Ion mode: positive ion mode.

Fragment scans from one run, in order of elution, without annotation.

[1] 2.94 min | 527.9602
73.0297 [4]
80.0553 [4]
87.0456 [3]
89.0607 [24]
102.0682 [7]
124.0819 [8]
131.0702 [2]
133.0867 [37]
144.0778 [9]
146.0943 [4]
166.0905 [5]
177.1128 [23]
221.1384 [4]
287.1493 [2]
349.1872 [3]
393.2087 [3]
437.2354 [5]
481.2639 [5]
525.2875 [5]
525.9535 [18]
526.2894 [15]
527.9594 [100]

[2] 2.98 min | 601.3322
80.0537 [2]
87.0430 [2]
89.0588 [17]
102.0661 [4]
124.0786 [4]
133.0843 [20]
134.0878 [1]
144.0748 [8]
146.0915 [2]
166.0876 [5]
168.1043 [1]
177.1095 [12]
188.1006 [3]
210.1133 [1]
221.1361 [3]
349.1771 [2]
437.2304 [2]
481.2568 [2]
525.2793 [2]
569.3063 [2]
599.3167 [9]
599.6540 [7]
601.3243 [100]

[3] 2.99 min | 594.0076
73.0278 [9]
80.0542 [11]
87.0432 [11]
89.0589 [60]
102.0667 [26]
124.0787 [22]
131.0679 [7]
133.0839 [100]
134.0879 [6]
144.0754 [22]
146.0912 [10]
155.0973 [8]
166.0875 [16]
177.1095 [46]
188.1006 [9]
210.1124 [6]
221.1343 [11]
232.1252 [5]
299.1714 [5]
345.1764 [15]
470.2581 [18]
471.2623 [6]
571.9720 [9]
572.3062 [7]
591.3088 [20]
591.6428 [21]
591.9785 [10]
592.3159 [6]

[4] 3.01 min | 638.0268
73.0267 [10]
80.0531 [9]
87.0418 [12]
89.0579 [69]
102.0648 [25]
113.0575 [4]
117.0882 [4]
124.0774 [28]
131.0660 [8]
133.0824 [100]
134.0857 [7]
144.0731 [24]
146.0900 [9]
155.0951 [7]
166.0850 [17]
177.1075 [41]
178.1104 [5]
188.0976 [14]
210.1100 [6]
221.1319 [12]
615.9921 [9]
616.3263 [9]
635.3246 [19]
635.6606 [23]
635.9943 [16]
636.3295 [6]

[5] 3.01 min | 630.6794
80.0527 [10]
87.0422 [10]
89.0575 [61]
102.0649 [15]
103.0358 [9]
117.0881 [7]
124.0767 [21]
131.0663 [5]
133.0820 [100]
134.0875 [6]
144.0726 [41]
146.0896 [16]
166.0852 [28]
175.0904 [7]
177.1073 [58]
188.0980 [13]
221.1323 [15]
265.1555 [6]
287.1413 [6]
393.1985 [6]
437.2213 [7]
569.2922 [7]
628.6592 [23]
628.9962 [18]

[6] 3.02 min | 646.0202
73.0284 [7]
80.0527 [8]
87.0416 [10]
89.0577 [62]
102.0647 [16]
103.0363 [9]
124.0776 [23]
133.0824 [100]
134.0865 [8]
144.0736 [38]
146.0895 [15]
166.0856 [30]
177.1074 [66]
188.0983 [17]
221.1302 [10]
379.1092 [8]
393.1973 [9]
481.2492 [10]
569.2990 [7]
613.3241 [8]
643.3347 [30]
643.6713 [32]
643.9995 [20]
644.3417 [11]

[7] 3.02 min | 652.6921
73.0268 [8]
80.0530 [6]
87.0424 [8]
89.0576 [60]
102.0650 [22]
117.0884 [5]
124.0770 [28]
131.0670 [5]
133.0823 [100]
134.0850 [7]
144.0728 [23]
146.0909 [9]
155.0947 [8]
166.0858 [19]
175.0913 [4]
177.1071 [50]
178.1112 [6]
188.0988 [13]
210.1117 [5]
221.1325 [10]
232.1224 [5]
630.6658 [6]
631.0043 [7]
631.3349 [4]
650.0013 [18]
650.3334 [21]
650.6696 [13]
651.0026 [9]

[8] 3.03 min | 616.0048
87.0418 [20]
89.0576 [80]
102.0652 [27]
124.0769 [53]
131.0661 [13]
133.0818 [100]
144.0735 [38]
146.0882 [11]
166.0852 [15]
168.1028 [13]
177.1083 [74]
180.0958 [11]
188.0974 [12]
199.0866 [13]
210.1114 [11]
221.1304 [14]
379.1038 [90]
380.1068 [33]
393.9618 [12]
455.9727 [14]
475.9776 [14]
477.9750 [28]
539.9924 [35]
558.0024 [15]
612.2944 [12]
613.2958 [29]
613.9829 [31]
614.3128 [45]

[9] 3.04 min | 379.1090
81.0688 [3]
123.1168 [3]
147.9788 [3]
180.1016 [2]
202.1041 [6]
207.0475 [2]
225.0576 [3]
227.1414 [3]
297.0961 [2]
322.0309 [2]
345.2868 [2]
379.1082 [100]

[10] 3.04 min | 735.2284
133.0837 [6]
144.0750 [4]
177.1083 [4]
379.1087 [62]
380.1122 [15]
381.1240 [16]
731.7292 [3]
732.0668 [3]
733.3997 [100]

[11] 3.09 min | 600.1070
73.0296 [14]
80.0560 [13]
87.0455 [12]
89.0611 [70]
102.0690 [30]
111.0745 [3]
117.0921 [3]
124.0825 [32]
131.0720 [6]
133.0875 [100]
134.0909 [6]
144.0787 [17]
146.0956 [15]
155.1006 [8]
166.0920 [12]
168.1087 [5]
175.0972 [5]
177.1142 [43]
178.1183 [4]
188.1057 [6]
210.1189 [4]
221.1413 [9]
393.2150 [4]
437.2405 [4]
525.2916 [4]
569.3179 [4]
598.3328 [5]
598.5841 [7]

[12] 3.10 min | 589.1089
73.0298 [17]
80.0558 [22]
87.0455 [17]
89.0612 [82]
102.0691 [39]
117.0932 [7]
124.0821 [41]
131.0708 [5]
133.0874 [100]
134.0922 [5]
137.0641 [4]
144.0791 [17]
146.0957 [16]
151.0408 [4]
155.1008 [8]
166.0919 [13]
168.1098 [4]
175.0964 [5]
177.1144 [45]
188.1049 [7]
210.1189 [4]
221.1409 [8]
375.2018 [4]
393.2141 [4]
481.2670 [5]
525.2933 [4]
569.3182 [4]
587.3274 [4]

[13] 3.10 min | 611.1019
73.0299 [17]
80.0560 [14]
87.0457 [13]
89.0612 [69]
90.0648 [4]
102.0690 [31]
111.0742 [3]
117.0924 [4]
124.0823 [31]
131.0718 [7]
133.0876 [100]
134.0916 [7]
144.0785 [16]
146.0956 [17]
155.1006 [8]
166.0919 [11]
168.1093 [5]
175.0984 [4]
177.1142 [44]
178.1180 [4]
180.1047 [7]
188.1052 [7]
210.1190 [3]
221.1407 [9]
569.3198 [3]
609.3393 [6]
609.5916 [7]
611.0972 [53]

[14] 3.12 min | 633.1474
73.0312 [19]
80.0576 [15]
87.0473 [15]
89.0629 [75]
102.0710 [33]
111.0761 [3]
113.0634 [4]
117.0948 [5]
124.0846 [33]
131.0741 [7]
133.0900 [100]
134.0937 [6]
144.0811 [12]
146.0982 [17]
155.1041 [9]
166.0951 [12]
168.1124 [4]
175.1017 [4]
177.1174 [44]
178.1212 [4]
188.1087 [5]
210.1231 [3]
221.1449 [8]
481.2750 [3]
569.3322 [3]
613.3605 [3]
631.3680 [4]
631.6155 [5]

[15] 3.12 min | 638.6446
73.0310 [12]
80.0573 [11]
87.0468 [13]
89.0628 [72]
102.0709 [30]
117.0944 [6]
124.0843 [31]
131.0738 [6]
133.0900 [100]
134.0939 [6]
144.0813 [30]
146.0984 [16]
155.1038 [8]
166.0950 [21]
168.1114 [6]
175.1010 [5]
177.1174 [55]
188.1095 [12]
210.1226 [6]
221.1449 [13]
232.1354 [5]
349.1942 [5]
393.2220 [6]
437.2497 [7]
481.2760 [6]
525.3036 [6]
569.3301 [6]
613.3589 [7]

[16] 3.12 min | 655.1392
73.0313 [12]
80.0576 [11]
87.0473 [13]
89.0629 [61]
102.0708 [27]
117.0947 [5]
124.0845 [32]
131.0738 [7]
133.0900 [100]
134.0934 [7]
144.0813 [20]
146.0982 [17]
155.1036 [10]
166.0949 [13]
168.1120 [6]
175.1012 [4]
177.1177 [48]
178.1212 [5]
188.1087 [8]
210.1228 [5]
221.1447 [11]
232.1366 [3]
437.2472 [4]
569.3321 [3]
613.3587 [4]
653.3809 [6]
653.6299 [7]
655.1359 [68]

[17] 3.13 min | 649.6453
73.0309 [10]
80.0574 [12]
87.0470 [13]
89.0629 [66]
102.0708 [27]
117.0943 [5]
124.0845 [28]
131.0737 [7]
133.0901 [100]
134.0933 [6]
144.0813 [27]
146.0983 [16]
155.1041 [6]
166.0950 [21]
168.1123 [7]
175.1002 [4]
177.1173 [51]
188.1089 [11]
190.1264 [4]
210.1222 [8]
221.1448 [12]
232.1362 [4]
393.2206 [6]
437.2498 [7]
481.2751 [5]
525.3030 [6]
569.3312 [5]
613.3595 [5]

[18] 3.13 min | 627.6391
73.0315 [18]
80.0577 [18]
87.0474 [14]
89.0628 [80]
102.0706 [37]
117.0948 [7]
124.0841 [30]
131.0721 [6]
133.0897 [100]
134.0948 [5]
144.0810 [26]
146.0980 [14]
155.1045 [8]
166.0951 [19]
168.1113 [7]
177.1174 [48]
178.1211 [6]
188.1079 [10]
190.1255 [6]
210.1227 [6]
221.1447 [13]
232.1357 [6]
265.1730 [5]
437.2492 [6]
569.3318 [6]
613.3571 [6]
624.0530 [13]
625.0529 [5]

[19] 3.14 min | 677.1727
73.0308 [15]
80.0571 [13]
87.0467 [16]
89.0624 [70]
90.0658 [4]
102.0704 [33]
111.0757 [3]
113.0632 [4]
117.0942 [6]
124.0840 [35]
131.0733 [7]
133.0894 [100]
134.0930 [7]
144.0808 [13]
146.0975 [17]
155.1029 [12]
166.0941 [10]
168.1114 [5]
175.1005 [5]
177.1167 [45]
178.1201 [4]
188.1081 [5]
210.1216 [3]
221.1443 [10]
675.3896 [3]
675.6414 [4]

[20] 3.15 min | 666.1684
73.0308 [14]
80.0570 [12]
87.0466 [15]
89.0623 [68]
90.0658 [3]
102.0704 [34]
111.0754 [3]
113.0630 [4]
115.0782 [3]
117.0937 [5]
124.0839 [36]
131.0732 [7]
133.0895 [100]
134.0930 [7]
144.0806 [10]
146.0977 [17]
155.1030 [11]
166.0942 [8]
168.1109 [5]
175.1001 [5]
177.1165 [44]
178.1204 [4]
188.1080 [5]
221.1444 [9]

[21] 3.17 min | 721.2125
73.0318 [12]
80.0582 [11]
87.0479 [14]
89.0637 [59]
102.0719 [30]
113.0644 [4]
117.0960 [6]
124.0858 [34]
131.0754 [6]
133.0914 [100]
134.0950 [7]
144.0828 [9]
146.0999 [17]
155.1055 [13]
166.0969 [7]
168.1140 [6]
175.1033 [6]
177.1194 [46]
178.1230 [4]
188.1111 [4]
199.1333 [3]
221.1475 [9]

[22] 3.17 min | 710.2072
73.0322 [13]
80.0583 [12]
87.0482 [15]
89.0638 [61]
102.0720 [32]
111.0775 [4]
113.0646 [4]
117.0961 [6]
124.0859 [39]
131.0762 [7]
133.0914 [100]
134.0948 [7]
144.0829 [7]
146.0998 [21]
155.1053 [13]
159.1079 [3]
166.0968 [6]
168.1141 [5]
175.1033 [6]
177.1194 [45]
178.1223 [4]
188.1110 [4]
199.1331 [4]
221.1475 [9]

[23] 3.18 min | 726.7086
73.0320 [11]
80.0582 [11]
87.0482 [14]
89.0637 [60]
102.0719 [29]
113.0644 [5]
117.0960 [7]
124.0859 [35]
131.0754 [8]
133.0914 [100]
134.0947 [6]
144.0827 [17]
146.0996 [20]
155.1052 [11]
166.0968 [13]
168.1135 [8]
175.1027 [5]
177.1195 [44]
178.1222 [4]
188.1109 [6]
190.1276 [4]
210.1245 [4]
221.1473 [10]
393.2258 [3]
481.2808 [3]
525.3082 [3]
613.3651 [3]
701.4223 [3]

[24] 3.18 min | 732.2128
73.0320 [12]
80.0582 [12]
87.0482 [15]
89.0637 [63]
102.0721 [32]
111.0779 [3]
113.0646 [4]
117.0958 [6]
124.0860 [37]
131.0755 [8]
133.0914 [100]
134.0950 [7]
144.0828 [7]
146.0997 [21]
155.1054 [14]
159.1078 [3]
166.0966 [5]
168.1137 [7]
175.1028 [5]
177.1193 [46]
178.1231 [4]
188.1104 [3]
199.1332 [4]
221.1474 [9]

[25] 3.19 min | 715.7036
73.0318 [12]
80.0584 [17]
87.0479 [13]
89.0638 [70]
102.0720 [35]
111.0774 [4]
113.0651 [5]
115.0802 [4]
117.0957 [7]
124.0860 [37]
131.0753 [7]
133.0914 [100]
134.0948 [6]
144.0830 [16]
146.1002 [19]
155.1059 [12]
166.0969 [14]
168.1137 [7]
175.1033 [6]
177.1195 [42]
178.1236 [3]
188.1109 [5]
190.1281 [3]
221.1477 [10]
265.1751 [3]
437.2542 [4]
481.2819 [4]
525.3093 [4]

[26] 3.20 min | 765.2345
73.0312 [10]
80.0574 [11]
87.0471 [15]
89.0628 [60]
102.0709 [30]
113.0629 [5]
117.0949 [8]
124.0847 [35]
131.0742 [8]
133.0900 [100]
134.0935 [6]
144.0814 [6]
146.0983 [20]
155.1037 [14]
159.1066 [3]
166.0953 [5]
168.1120 [7]
175.1012 [6]
177.1176 [46]
178.1213 [4]
199.1316 [4]
221.1453 [10]

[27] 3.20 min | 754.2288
73.0313 [9]
80.0576 [11]
87.0471 [14]
89.0627 [58]
102.0710 [32]
111.0763 [3]
113.0632 [4]
117.0947 [7]
124.0844 [36]
131.0740 [8]
133.0901 [100]
134.0932 [7]
144.0812 [6]
146.0984 [21]
155.1038 [14]
159.1060 [4]
166.0953 [4]
168.1118 [7]
175.1015 [6]
177.1175 [42]
178.1215 [4]
199.1317 [4]
221.1450 [10]

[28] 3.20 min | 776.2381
73.0312 [10]
80.0575 [10]
87.0472 [15]
89.0628 [56]
102.0709 [29]
113.0636 [4]
115.0788 [3]
117.0946 [7]
124.0846 [36]
131.0744 [8]
133.0901 [100]
134.0932 [6]
144.0816 [6]
146.0983 [21]
155.1039 [14]
159.1070 [4]
166.0951 [4]
168.1121 [8]
175.1016 [7]
177.1175 [46]
178.1211 [4]
199.1313 [4]
221.1455 [10]

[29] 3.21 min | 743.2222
73.0314 [11]
80.0571 [12]
87.0473 [13]
89.0629 [56]
102.0709 [35]
111.0762 [4]
113.0637 [4]
117.0947 [6]
124.0845 [38]
131.0746 [7]
133.0901 [100]
134.0939 [7]
144.0815 [5]
146.0984 [19]
155.1036 [13]
159.1073 [3]
168.1124 [6]
175.1019 [6]
177.1177 [41]
178.1209 [3]
199.1315 [3]
221.1446 [8]

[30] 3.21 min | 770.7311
73.0311 [10]
80.0572 [12]
87.0472 [15]
89.0627 [59]
102.0710 [31]
111.0764 [4]
113.0631 [4]
115.0794 [4]
117.0949 [7]
124.0845 [37]
131.0743 [7]
133.0901 [100]
134.0936 [6]
144.0813 [13]
146.0983 [22]
155.1037 [10]
166.0953 [11]
168.1125 [6]
175.1011 [5]
177.1175 [47]
178.1208 [4]
188.1086 [6]
190.1264 [3]
199.1308 [3]
221.1453 [11]

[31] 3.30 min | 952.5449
73.0269 [6]
80.0525 [6]
87.0421 [15]
89.0575 [54]
102.0651 [21]
113.0567 [7]
115.0721 [3]
117.0877 [10]
124.0772 [30]
131.0667 [9]
133.0822 [100]
134.0856 [7]
144.0729 [9]
146.0894 [21]
155.0946 [13]
159.0970 [4]
166.0854 [8]
168.1024 [9]
175.0911 [9]
177.1071 [54]
178.1100 [5]
188.0979 [5]
190.1147 [5]
199.1200 [5]
210.1105 [3]
219.1164 [3]
221.1319 [14]
265.1570 [4]

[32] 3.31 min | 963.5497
73.0268 [5]
80.0527 [6]
87.0421 [15]
89.0576 [51]
102.0650 [20]
113.0566 [6]
115.0730 [3]
117.0880 [10]
124.0772 [27]
131.0666 [10]
133.0822 [100]
134.0855 [6]
144.0730 [10]
146.0897 [18]
155.0946 [13]
157.0809 [4]
159.0972 [5]
166.0856 [10]
168.1023 [9]
175.0916 [8]
177.1072 [54]
178.1103 [4]
188.0975 [7]
190.1146 [5]
199.1197 [6]
210.1104 [4]
221.1320 [14]
265.1570 [5]

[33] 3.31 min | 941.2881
73.0267 [6]
80.0527 [6]
87.0421 [15]
89.0575 [52]
102.0650 [19]
113.0569 [5]
117.0879 [9]
124.0773 [29]
131.0663 [9]
133.0822 [100]
134.0856 [7]
144.0726 [10]
146.0896 [21]
155.0943 [12]
159.0966 [4]
166.0857 [9]
168.1025 [10]
175.0910 [10]
177.1071 [51]
178.1112 [4]
188.0978 [6]
190.1149 [5]
199.1192 [8]
210.1104 [4]
221.1317 [13]
232.1225 [3]
265.1562 [5]
309.1813 [3]

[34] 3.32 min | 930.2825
73.0271 [7]
80.0524 [7]
87.0422 [14]
89.0575 [47]
102.0649 [23]
113.0571 [6]
115.0729 [4]
117.0876 [9]
124.0774 [28]
131.0665 [9]
133.0823 [100]
134.0854 [5]
144.0733 [9]
146.0894 [19]
155.0945 [13]
159.0974 [4]
166.0847 [8]
168.1014 [9]
175.0908 [8]
177.1070 [50]
178.1114 [4]
188.0978 [6]
190.1147 [5]
199.1194 [6]
210.1092 [4]
221.1324 [10]
265.1556 [4]

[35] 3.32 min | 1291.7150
87.0418 [8]
89.0573 [28]
102.0653 [4]
113.0569 [4]
117.0875 [5]
124.0775 [6]
131.0665 [7]
133.0824 [55]
134.0854 [3]
144.0732 [9]
146.0890 [5]
159.0967 [3]
166.0854 [8]
168.1022 [3]
175.0921 [6]
177.1071 [32]
188.0987 [8]
201.1075 [3]
210.1102 [4]
219.1180 [3]
221.1314 [8]
232.1232 [3]
265.1570 [3]
309.1819 [3]
1289.3774 [4]
1289.7062 [6]
1290.0504 [6]
1291.7076 [100]

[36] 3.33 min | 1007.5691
73.0268 [5]
80.0523 [4]
87.0419 [15]
89.0574 [50]
102.0649 [17]
113.0564 [7]
117.0878 [11]
124.0768 [23]
131.0664 [8]
133.0820 [100]
134.0852 [6]
144.0726 [14]
146.0892 [16]
155.0941 [10]
157.0804 [4]
159.0969 [5]
166.0854 [13]
168.1021 [8]
175.0902 [9]
177.1067 [52]
178.1101 [4]
188.0979 [8]
199.1195 [4]
210.1097 [6]
219.1152 [4]
221.1318 [15]
265.1553 [5]
1006.0441 [4]

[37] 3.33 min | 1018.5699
73.0270 [5]
80.0525 [5]
87.0415 [12]
89.0574 [42]
102.0649 [16]
113.0562 [5]
117.0870 [10]
124.0770 [20]
131.0663 [9]
133.0821 [100]
134.0853 [6]
144.0727 [15]
146.0891 [18]
155.0941 [9]
157.0808 [4]
159.0970 [4]
166.0846 [13]
168.1021 [9]
175.0909 [10]
177.1068 [48]
188.0970 [10]
210.1097 [7]
219.1145 [4]
221.1314 [15]
232.1224 [5]
265.1557 [5]
1016.7940 [5]
1017.0500 [6]

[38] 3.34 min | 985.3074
73.0266 [4]
80.0523 [5]
87.0418 [14]
89.0574 [53]
102.0648 [19]
113.0566 [7]
117.0877 [11]
124.0768 [25]
131.0663 [12]
133.0820 [100]
134.0845 [6]
144.0721 [15]
146.0895 [19]
155.0938 [12]
159.0974 [5]
161.1132 [4]
166.0853 [17]
168.1022 [10]
175.0909 [8]
177.1068 [54]
188.0972 [13]
190.1147 [5]
199.1194 [8]
210.1098 [6]
221.1305 [15]
232.1233 [8]
265.1556 [4]
983.7772 [4]

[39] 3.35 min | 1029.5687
87.0418 [14]
89.0574 [51]
102.0650 [17]
113.0566 [8]
117.0874 [11]
124.0771 [19]
131.0658 [8]
133.0818 [100]
134.0852 [7]
144.0730 [17]
146.0892 [17]
155.0948 [9]
157.0805 [5]
159.0971 [5]
161.1123 [6]
166.0855 [17]
168.1015 [12]
175.0912 [8]
177.1068 [55]
188.0974 [11]
210.1107 [10]
221.1318 [17]
232.1226 [6]
254.1351 [7]
265.1554 [6]
1027.8042 [7]
1028.0569 [7]
1029.5581 [79]

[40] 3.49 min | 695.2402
89.0594 [9]
102.0667 [4]
124.0792 [5]
133.0847 [13]
137.0585 [27]
144.0750 [4]
151.0373 [100]
152.0408 [8]
173.0785 [4]
175.0738 [3]
177.1100 [7]
189.0530 [4]
231.0627 [5]
259.0935 [11]
265.0837 [4]
286.1173 [3]
297.1089 [37]
298.1122 [8]
307.0927 [4]
321.1088 [9]
323.1248 [6]
335.1239 [5]
339.1187 [5]
341.1005 [4]
419.1433 [3]
553.1776 [5]
677.2296 [5]

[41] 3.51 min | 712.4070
73.0273 [14]
80.0538 [8]
87.0432 [16]
89.0591 [67]
101.0590 [8]
102.0669 [34]
115.0746 [6]
117.0903 [7]
124.0796 [33]
129.0536 [7]
131.0683 [10]
133.0847 [100]
144.0753 [23]
146.0916 [24]
151.0374 [63]
155.0980 [7]
166.0883 [24]
168.1051 [8]
173.0786 [26]
175.0943 [6]
177.1100 [51]
188.1008 [10]
210.1136 [8]
221.1358 [19]
232.1261 [8]
569.3054 [7]
613.3320 [6]
710.1381 [7]

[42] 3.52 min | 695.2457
73.0288 [4]
87.0440 [4]
89.0598 [19]
102.0674 [9]
124.0804 [10]
133.0854 [27]
137.0594 [23]
144.0762 [11]
146.0934 [6]
151.0385 [100]
152.0419 [9]
166.0897 [11]
177.1112 [17]
188.1022 [8]
210.1156 [4]
221.1368 [4]
231.0648 [4]
232.1285 [3]
259.0956 [12]
265.0850 [3]
297.1108 [25]
298.1142 [5]
321.1108 [8]
335.1275 [4]
339.1205 [4]
347.1246 [4]
553.1804 [3]
677.2327 [3]

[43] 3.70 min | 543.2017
73.0290 [5]
89.0601 [10]
102.0679 [6]
124.0815 [6]
133.0871 [21]
137.0594 [6]
144.0784 [5]
146.0930 [5]
151.0394 [100]
152.0427 [8]
175.0747 [3]
177.1126 [8]
191.0708 [3]
192.0723 [4]
359.1294 [6]

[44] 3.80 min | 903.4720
87.0433 [6]
117.0921 [5]
124.0780 [5]
133.0858 [15]
134.0914 [5]
146.0932 [7]
151.0387 [15]
168.1007 [4]
175.0755 [4]
177.1136 [8]
210.1171 [5]
413.2732 [7]
414.2715 [4]
497.1526 [5]
622.0277 [4]
703.2415 [5]
704.8427 [4]
820.7137 [3]
903.4679 [100]

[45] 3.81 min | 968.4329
147.0450 [5]
151.0384 [5]
396.1810 [20]
397.1858 [5]
465.2378 [6]
613.2906 [4]
816.3814 [3]
820.3808 [9]
821.3796 [8]
822.3940 [100]
823.3970 [50]
824.4083 [16]
968.4362 [19]

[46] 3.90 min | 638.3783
73.0277 [12]
80.0544 [23]
87.0452 [23]
89.0607 [74]
102.0684 [38]
124.0805 [43]
133.0856 [100]
134.0892 [10]
143.1066 [66]
144.0768 [61]
151.0421 [10]
155.0984 [14]
166.0909 [32]
168.1080 [9]
177.1116 [50]
188.1039 [28]
210.1177 [16]
221.1395 [25]
232.1321 [10]
393.2092 [9]
481.2632 [9]
494.2572 [9]
525.2895 [10]
569.3132 [12]
613.3385 [10]
635.0287 [9]
635.3510 [16]
635.5168 [12]

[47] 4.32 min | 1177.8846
339.2691 [6]
357.2793 [100]
358.2823 [26]
359.2861 [3]
375.2893 [17]
376.2932 [4]
785.5914 [12]
786.5960 [7]

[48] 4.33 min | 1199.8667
413.2665 [6]
415.2823 [100]
416.2858 [26]
417.2892 [4]
433.2928 [10]
807.5743 [15]
808.5771 [8]

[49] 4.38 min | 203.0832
82.0078 [4]
95.0511 [7]
122.0371 [7]
123.0439 [60]
124.0463 [5]
128.9479 [6]
137.0595 [56]
137.9630 [4]
138.0629 [10]
143.0852 [6]
147.9830 [6]
151.0114 [6]
160.0237 [6]
160.9907 [100]
161.9954 [17]
179.0014 [63]
181.0161 [6]
197.0134 [27]
198.0152 [6]

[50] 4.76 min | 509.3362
126.0922 [6]
151.0754 [4]
171.0808 [4]
203.1089 [5]
328.1917 [11]
383.2464 [3]
384.2536 [100]
385.2575 [27]
386.2592 [6]
395.2260 [6]
413.2361 [10]
493.1855 [3]
509.3359 [14]

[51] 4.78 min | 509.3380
126.0905 [4]
137.0620 [3]
328.1938 [8]
383.2455 [5]
384.2530 [100]
385.2569 [29]
386.2579 [3]
395.2255 [7]
413.2340 [7]
493.1967 [4]
509.3373 [13]
